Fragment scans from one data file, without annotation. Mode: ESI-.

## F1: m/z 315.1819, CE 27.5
315.1823 (99), 162.0485 (2), 161.0450 (100), 161.0234 (4), 145.0289 (2), 135.0442 (2), 119.0342 (15), 113.0236 (9), 101.0235 (49), 99.0078 (4), 89.0233 (19), 87.0078 (9), 85.0284 (12), 83.0127 (6), 73.0283 (82), 72.9920 (4), 71.0127 (54), 59.0126 (71), 58.0048 (3), 57.0333 (2), 55.0177 (4)

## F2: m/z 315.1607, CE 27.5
315.1606 (100), 169.1228 (1), 163.0396 (5), 146.0322 (2), 145.0289 (62), 139.1122 (1), 121.0287 (1), 120.0528 (1), 119.0494 (50), 117.0338 (15)

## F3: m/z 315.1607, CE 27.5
315.1608 (100), 163.0395 (2), 146.0324 (2), 145.0289 (47), 121.0287 (2), 119.0494 (5), 117.0338 (13)

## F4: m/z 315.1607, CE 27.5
315.1607 (100), 179.0347 (2), 178.0270 (1), 161.0239 (31), 139.0394 (1), 137.0238 (2), 135.0445 (4), 134.0367 (4), 133.0288 (9)

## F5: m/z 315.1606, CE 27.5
315.1608 (100), 163.0396 (3), 146.0322 (2), 145.0289 (70), 121.0288 (2), 119.0494 (11), 117.0338 (16)

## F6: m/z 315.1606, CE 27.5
315.1607 (100), 163.0393 (3), 162.0314 (1), 146.0321 (1), 145.0289 (30), 121.0286 (2), 119.0495 (5), 117.0338 (8), 71.0743 (1)

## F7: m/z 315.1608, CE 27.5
315.1608 (100), 163.0396 (8), 162.0320 (1), 146.0323 (2), 145.0289 (61), 121.0287 (2), 119.0494 (21), 117.0338 (14)

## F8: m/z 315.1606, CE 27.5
315.1606 (100), 163.0396 (13), 162.0317 (2), 146.0321 (2), 145.0289 (49), 123.0444 (1), 121.0288 (4), 119.0494 (15), 117.0338 (11)

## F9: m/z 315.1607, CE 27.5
315.1606 (100), 163.0396 (3), 151.1122 (6), 146.0323 (2), 145.0289 (83), 119.0494 (9), 117.0338 (18)

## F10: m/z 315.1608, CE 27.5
315.1607 (100), 164.0432 (1), 163.0396 (23), 162.0319 (1), 146.0323 (2), 145.0289 (45), 123.0443 (1), 121.0288 (4), 120.0530 (1), 119.0495 (30), 118.0421 (1), 117.0338 (11)

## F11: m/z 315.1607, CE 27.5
315.1606 (100), 163.0395 (4), 162.0316 (1), 146.0323 (1), 145.0289 (28), 133.0288 (1), 123.0443 (1), 121.0288 (2), 119.0493 (5), 118.0421 (1), 117.0337 (7)

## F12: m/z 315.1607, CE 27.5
315.1606 (100), 164.0427 (1), 163.0396 (28), 162.0317 (2), 146.0321 (1), 145.0288 (30), 123.0442 (1), 121.0287 (4), 120.0528 (1), 119.0494 (29), 118.0427 (1), 117.0337 (9)

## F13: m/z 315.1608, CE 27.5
315.1607 (100), 163.0396 (3), 162.0315 (1), 146.0322 (3), 145.0289 (59), 121.0288 (3), 119.0495 (6), 117.0337 (18)

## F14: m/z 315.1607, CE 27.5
315.1607 (100), 163.0396 (12), 162.0319 (1), 146.0323 (1), 145.0289 (19), 133.0288 (1), 123.0440 (1), 121.0287 (2), 120.0525 (1), 119.0495 (19), 117.0338 (7)

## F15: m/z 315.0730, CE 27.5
315.0729 (100), 163.0395 (3), 161.0237 (9), 154.0223 (2), 153.0188 (67), 152.0109 (37), 145.0289 (17), 135.0446 (2), 135.0079 (2), 133.0286 (4), 123.0445 (2), 121.0287 (2), 119.0496 (8), 117.0337 (4), 109.0288 (43), 108.0208 (67), 85.0284 (1), 81.0333 (2), 73.0284 (2), 71.0129 (1), 59.0123 (1)

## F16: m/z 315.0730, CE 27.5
315.0732 (83), 154.0223 (3), 153.0188 (91), 152.0109 (59), 145.0289 (4), 135.0446 (4), 123.0078 (3), 110.0318 (2), 109.0287 (74), 108.0208 (100), 101.0235 (2), 81.0337 (4), 71.0129 (2), 59.0127 (6)

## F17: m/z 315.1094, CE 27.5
315.1089 (83), 179.0560 (3), 163.0391 (3), 161.0239 (10), 153.0552 (17), 145.0289 (18), 136.0476 (3), 135.0445 (100), 134.0367 (3), 133.0288 (2), 123.0445 (10), 119.0490 (8), 119.0343 (26), 117.0339 (4), 113.0235 (6), 101.0235 (29), 89.0234 (35), 83.0127 (2), 72.9920 (3), 71.0127 (29), 59.0127 (72), 58.0048 (3)

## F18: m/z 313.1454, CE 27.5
313.1450 (100), 253.0934 (1), 179.0346 (6), 167.1075 (1), 163.0395 (3), 162.0316 (3), 161.0238 (1), 146.0326 (1), 145.0289 (38), 135.0444 (8), 134.0371 (3), 133.0288 (5), 123.0445 (6), 121.0287 (19), 119.0493 (5), 117.0337 (26), 59.0126 (3)

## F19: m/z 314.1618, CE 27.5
314.1617 (100), 240.1246 (20), 223.1187 (5), 222.1137 (80), 204.1031 (14), 196.1338 (9), 178.1233 (35), 168.1025 (29), 161.0240 (14), 145.0289 (29), 133.0289 (7), 119.0495 (10), 117.0340 (7), 108.0445 (4), 107.0369 (7), 96.0444 (23), 94.0290 (5), 91.0390 (4), 82.0287 (9), 81.0210 (7), 71.0127 (94), 59.0126 (9)

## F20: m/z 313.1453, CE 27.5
313.1452 (100), 163.0397 (3), 146.0322 (2), 145.0289 (71), 121.0287 (2), 119.0494 (5), 117.0337 (13)

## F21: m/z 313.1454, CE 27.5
313.1453 (100), 167.1073 (5), 163.0396 (5), 152.0835 (2), 146.0324 (2), 145.0289 (64), 124.0524 (3), 121.0286 (1), 119.0495 (7), 117.0338 (14), 97.0649 (2)

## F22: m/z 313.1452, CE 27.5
313.1451 (100), 180.0382 (1), 179.0346 (26), 178.0267 (1), 162.0269 (1), 161.0239 (26), 145.0288 (3), 139.0394 (1), 137.0237 (4), 136.0476 (1), 135.0445 (37), 134.0368 (6), 133.0288 (9), 121.0290 (1), 117.0337 (1)

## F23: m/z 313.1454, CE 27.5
313.1453 (100), 167.1073 (7), 163.0396 (4), 152.0835 (2), 146.0321 (2), 145.0289 (70), 124.0523 (4), 121.0289 (1), 119.0495 (5), 117.0338 (13), 97.0648 (3)

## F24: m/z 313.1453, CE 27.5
313.1453 (100), 163.0397 (5), 162.0319 (2), 146.0323 (3), 145.0289 (63), 121.0287 (4), 119.0495 (14), 117.0338 (24)

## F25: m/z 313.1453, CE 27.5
313.1452 (100), 167.1073 (5), 163.0398 (2), 146.0322 (2), 145.0289 (70), 121.0284 (2), 119.0497 (3), 117.0338 (18)

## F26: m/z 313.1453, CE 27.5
313.1452 (100), 167.1075 (3), 146.0323 (3), 145.0289 (82), 117.0338 (19)

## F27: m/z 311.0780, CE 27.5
179.0346 (19), 161.0237 (5), 150.0481 (2), 149.0449 (100), 135.0445 (31), 134.0368 (3), 131.0342 (7), 103.0392 (2), 89.0234 (28), 87.0078 (2), 73.0284 (4), 71.0126 (6), 59.0127 (3)

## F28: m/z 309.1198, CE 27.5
309.1198 (100), 289.1519 (3), 186.2039 (3), 147.0660 (13), 129.0552 (20), 119.0341 (13), 113.0235 (12), 101.0235 (27), 89.0235 (36), 85.0284 (7), 83.0129 (4), 72.9920 (6), 71.0127 (39), 59.0127 (81)

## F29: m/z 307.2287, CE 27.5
307.2285 (100), 161.0450 (1), 135.0452 (1), 85.0283 (1), 71.0708 (1), 71.0674 (1), 71.0128 (1), 66.0430 (1), 59.0126 (2)

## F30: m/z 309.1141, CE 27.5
291.1976 (3), 163.0761 (3), 148.0525 (10), 146.0324 (4), 145.0289 (100), 117.0338 (26)

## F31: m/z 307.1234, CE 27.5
292.0927 (10), 291.0917 (100), 241.0389 (2), 224.0294 (3), 223.0284 (48), 209.0122 (2), 161.0631 (2), 161.0453 (3), 159.0840 (7), 149.0093 (2), 93.0003 (4), 91.0212 (3), 74.9896 (4), 59.0126 (4)

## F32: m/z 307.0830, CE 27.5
307.0817 (12), 289.0714 (2), 180.0377 (5), 179.0346 (100), 161.0238 (5), 136.0477 (4), 135.0445 (100), 134.0366 (2), 133.0287 (2), 59.0126 (12)

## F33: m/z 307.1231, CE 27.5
307.1248 (4), 292.0927 (11), 291.0916 (100), 224.0286 (4), 223.0284 (50), 209.0125 (2), 161.0635 (2), 159.0842 (8), 149.0090 (2), 93.0003 (3), 91.0211 (3), 74.9896 (4)

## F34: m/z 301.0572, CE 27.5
301.0575 (100), 283.0461 (5), 169.0137 (43), 168.0060 (65), 151.0140 (2), 151.0030 (8), 149.9954 (20), 147.0348 (2), 138.9174 (2), 125.0237 (55), 124.0154 (12), 123.0081 (6), 121.0282 (2), 69.0334 (3), 59.0125 (8)

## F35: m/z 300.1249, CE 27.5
300.1248 (100), 273.0420 (3), 272.0297 (2), 259.0977 (4), 257.1176 (2), 245.0457 (2), 163.0395 (13), 162.0321 (2), 151.0032 (4), 146.0322 (5), 145.0289 (69), 138.0556 (2), 123.0444 (1), 121.0286 (5), 119.0495 (27), 117.0338 (21), 113.0596 (2), 111.0445 (1), 107.0130 (1), 93.0337 (2), 59.0125 (1)

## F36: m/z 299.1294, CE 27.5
299.1302 (66), 271.0252 (5), 255.1394 (6), 217.0030 (16), 174.9922 (5), 163.0396 (5), 153.0916 (5), 146.0324 (4), 145.0289 (100), 121.0288 (5), 119.0494 (9), 117.0338 (19), 96.9592 (10), 83.0492 (7), 59.0126 (16)

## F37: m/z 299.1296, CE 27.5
299.1295 (62), 271.0254 (9), 217.0030 (6), 205.0505 (30), 162.0272 (4), 161.0239 (100), 145.0289 (24), 135.0445 (7), 133.0288 (11), 117.0338 (5), 59.0126 (6)

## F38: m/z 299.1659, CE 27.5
299.1657 (100), 163.0396 (2), 145.0289 (65), 121.0287 (3), 119.0495 (4), 117.0338 (15)

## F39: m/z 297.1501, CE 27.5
297.1501 (100), 253.1600 (7), 163.0397 (3), 162.0317 (26), 145.0288 (9), 134.0366 (3), 133.0289 (7), 132.0571 (2), 123.0444 (9), 121.0287 (29), 119.0495 (10), 118.0422 (6), 117.0338 (43), 93.0335 (1)

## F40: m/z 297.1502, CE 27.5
297.1502 (100), 163.0372 (1), 162.0317 (10), 146.0323 (2), 145.0289 (32), 134.0365 (1), 133.0288 (1), 123.0443 (2), 121.0287 (7), 119.0491 (1), 118.0424 (1), 117.0337 (18)

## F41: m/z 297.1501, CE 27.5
297.1501 (100), 163.0396 (15), 162.0316 (2), 146.0325 (1), 145.0289 (33), 133.0290 (1), 123.0444 (2), 121.0287 (4), 119.0495 (20), 118.0417 (1), 117.0338 (10)

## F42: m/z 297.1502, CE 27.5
297.1501 (100), 253.1601 (3), 184.0890 (1), 164.0432 (1), 163.0395 (28), 162.0317 (19), 149.0241 (1), 145.0289 (11), 134.0367 (4), 133.0288 (9), 123.0444 (14), 121.0287 (41), 119.0495 (16), 118.0418 (7), 117.0337 (40), 105.0338 (1), 93.0335 (1)

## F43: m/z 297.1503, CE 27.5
297.1502 (100), 146.0322 (4), 145.0289 (92), 119.0494 (3), 117.0337 (21)

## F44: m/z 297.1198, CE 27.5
297.1200 (100), 179.0559 (30), 161.0451 (25), 145.0292 (3), 143.0343 (9), 135.0657 (34), 135.0445 (39), 131.0346 (4), 119.0343 (37), 113.0237 (30), 107.0494 (5), 105.0185 (7), 101.0235 (47), 95.0129 (4), 89.0234 (85), 87.0078 (5), 85.0285 (15), 73.0283 (11), 72.9921 (4), 71.0127 (59), 59.0127 (89), 58.0047 (3)

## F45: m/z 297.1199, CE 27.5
297.1198 (100), 237.0978 (10), 179.0558 (40), 161.0451 (28), 149.0448 (5), 143.0345 (10), 135.0656 (25), 131.0340 (5), 119.0342 (38), 113.0236 (25), 101.0235 (37), 99.0077 (2), 95.0128 (3), 89.0234 (72), 87.0079 (4), 85.0284 (13), 83.0127 (3), 73.0284 (6), 72.9921 (2), 71.0127 (50), 59.0127 (89), 58.0048 (3)

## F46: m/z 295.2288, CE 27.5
295.2285 (100), 293.2160 (1), 277.2178 (1), 250.2262 (1), 249.2229 (9), 247.2068 (1), 235.0822 (1), 169.1592 (1), 155.1434 (4), 145.0285 (1), 141.1279 (9), 139.1118 (1), 127.1118 (1), 109.0652 (1), 101.0235 (1), 98.9550 (1), 83.0491 (1), 73.0282 (1), 72.9920 (1), 71.0127 (1), 69.0335 (1), 59.0127 (7)

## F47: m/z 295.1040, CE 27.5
295.1040 (100), 290.1799 (2), 285.6892 (2), 272.7657 (2), 218.7601 (2), 161.0443 (3), 143.0343 (3), 119.0342 (20), 113.0235 (14), 101.0235 (29), 95.0129 (4), 89.0234 (37), 87.0073 (2), 85.0284 (8), 83.0127 (2), 72.9919 (3), 71.0127 (38), 59.0126 (82), 58.0047 (3), 57.0333 (2)

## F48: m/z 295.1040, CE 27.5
295.1042 (100), 237.0616 (5), 179.0555 (2), 161.0445 (2), 133.0496 (5), 119.0341 (15), 115.0392 (5), 115.0030 (2), 113.0234 (12), 103.0026 (6), 101.0235 (17), 89.0234 (36), 85.0283 (7), 83.0126 (1), 75.0076 (11), 73.0285 (2), 72.9919 (4), 71.0127 (33), 59.0126 (65), 58.0047 (3)

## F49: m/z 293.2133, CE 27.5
293.2130 (100), 275.2003 (1), 247.2073 (3), 224.1419 (1), 221.1552 (1), 191.1801 (4), 153.1277 (2), 139.9155 (1), 139.1121 (3), 125.0968 (1), 117.0337 (1), 113.0964 (1), 83.0493 (1), 72.9920 (1), 71.0127 (1), 69.0333 (1), 57.0332 (1)

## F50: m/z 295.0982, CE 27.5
162.0273 (5), 161.0239 (100), 133.0652 (11), 133.0288 (29)

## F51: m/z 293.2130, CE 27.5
293.2128 (100), 275.2046 (1), 249.2229 (1), 197.1178 (2), 185.1179 (9), 149.0963 (2), 141.1274 (1), 125.0965 (5), 97.0649 (1), 70.8860 (1), 57.0333 (1)

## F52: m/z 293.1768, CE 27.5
293.1768 (11), 237.1095 (4), 236.1056 (71), 222.1580 (5), 221.1547 (100), 220.1469 (50), 218.0943 (2), 205.1234 (6), 192.1153 (7), 177.0918 (5), 71.0127 (8)

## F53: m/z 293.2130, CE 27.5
293.2129 (100), 275.2029 (1), 249.2226 (2), 236.1055 (3), 233.1036 (1), 221.1546 (5), 220.1466 (2), 195.1387 (4), 179.1075 (2), 177.1278 (1), 167.1075 (2), 161.0447 (1), 149.0963 (1), 139.1123 (3), 114.1001 (1), 113.0963 (21), 109.0648 (1), 97.0647 (1), 89.0234 (1), 71.0126 (2), 59.0127 (6), 57.0334 (5)

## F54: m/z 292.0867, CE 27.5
126.9948 (3), 68.0242 (100)

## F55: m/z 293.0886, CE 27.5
293.0885 (100), 233.0668 (46), 191.0559 (6), 173.0452 (4), 161.0450 (11), 143.0343 (9), 131.0343 (13), 125.0238 (13), 115.0395 (4), 113.0235 (5), 101.0235 (65), 99.0078 (12), 97.0284 (5), 89.0234 (16), 87.0078 (5), 85.0284 (15), 83.0128 (6), 73.0284 (86), 71.0127 (55), 69.0334 (3), 59.0126 (31), 55.0177 (4)

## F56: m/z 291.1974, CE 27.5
291.1973 (100), 289.1804 (1), 273.1870 (1), 247.2076 (1), 223.1335 (1), 211.1340 (2), 209.1184 (2), 197.1179 (3), 186.1214 (1), 185.1180 (13), 147.0811 (1), 141.1279 (1), 125.0965 (7), 123.0808 (1), 122.1047 (1), 121.1015 (15), 97.0650 (2), 93.0698 (1), 71.0765 (1), 59.0126 (1), 57.0334 (2)

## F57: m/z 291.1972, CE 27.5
291.1973 (100), 273.1863 (1), 247.2069 (2), 247.0268 (1), 235.1708 (4), 219.1383 (3), 217.1603 (1), 207.1387 (2), 195.1386 (2), 181.1229 (1), 133.0656 (1), 127.9398 (1), 111.0805 (2), 97.0649 (7), 71.0491 (24), 71.0126 (1), 68.0242 (2), 59.0127 (4), 55.0178 (1)

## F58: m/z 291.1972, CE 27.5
291.1973 (100), 73.0284 (53), 59.0126 (1)

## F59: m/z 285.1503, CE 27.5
285.1501 (100), 163.0396 (3), 162.0316 (3), 146.0321 (1), 145.0289 (46), 134.0364 (1), 133.0289 (2), 132.0574 (2), 123.0442 (3), 121.0287 (9), 119.0495 (7), 118.0417 (1), 117.0337 (19), 59.0125 (1)

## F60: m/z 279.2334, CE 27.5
279.2334 (100)

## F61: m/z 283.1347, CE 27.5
283.1346 (56), 189.0554 (23), 146.0322 (4), 145.0289 (100), 119.0496 (3), 117.0337 (7)

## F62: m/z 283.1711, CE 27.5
283.1710 (93), 164.1161 (4), 163.1123 (96), 108.0526 (3), 107.0493 (100), 59.0126 (3)

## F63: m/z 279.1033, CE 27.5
146.0323 (4), 145.0289 (100), 133.0652 (9), 117.0338 (22)

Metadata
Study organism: Michelia maudiae
MS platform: Q Exactive
Study: Reference metabolome of Michelia maudiae, several tissues, redundant spectra removed
